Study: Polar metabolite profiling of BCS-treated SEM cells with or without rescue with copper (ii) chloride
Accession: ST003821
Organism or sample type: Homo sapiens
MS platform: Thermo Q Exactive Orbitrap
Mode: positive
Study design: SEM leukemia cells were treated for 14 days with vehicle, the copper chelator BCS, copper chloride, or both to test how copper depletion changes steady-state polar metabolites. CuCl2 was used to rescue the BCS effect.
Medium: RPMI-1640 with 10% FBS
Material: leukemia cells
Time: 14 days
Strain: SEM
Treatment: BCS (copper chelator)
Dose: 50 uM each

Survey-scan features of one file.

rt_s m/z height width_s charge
488 185.056 8.4e6 10 1
488 167.045 3.1e6 9 -
488 137.035 2.8e6 9 1
488 155.045 1.1e6 13 -
489 192.050 8.8e7 19 1
489 247.092 2.4e6 10 1
489 189.037 2.4e6 16 -
489 102.055 1.5e6 25 -
489 502.121 1.0e6 9 1
489 333.059 9.5e5 10 -
489 472.109 8.9e5 9 -
490 306.129 1.1e6 12 1
492 438.099 4.9e6 9 1
492 204.087 4.0e6 12 1
493 247.057 2.0e7 10 1
493 269.039 5.3e6 10 1
493 114.091 1.5e6 82 -
493 173.021 1.2e6 12 -
493 385.127 1.1e6 12 1
495 205.068 7.6e6 10 1
495 344.089 1.4e6 10 -
495 298.093 1.3e6 10 -
495 275.087 1.1e6 15 -
496 212.095 5.9e7 13 1
496 323.011 1.2e7 10 1
496 713.062 5.7e6 12 1
496 711.064 4.6e6 12 1
496 202.035 4.0e6 9 1
496 319.004 3.8e6 10 1
496 183.086 3.3e6 7 -
496 143.045 2.8e6 10 -
496 717.056 2.8e6 10 1
496 171.113 2.6e6 76 -
496 709.067 2.6e6 12 1
496 236.076 2.5e6 13 1
496 338.050 2.3e6 12 -
496 128.034 2.0e6 19 -
496 340.046 1.7e6 12 -
496 446.052 1.6e6 12 -
496 444.055 1.3e6 12 -
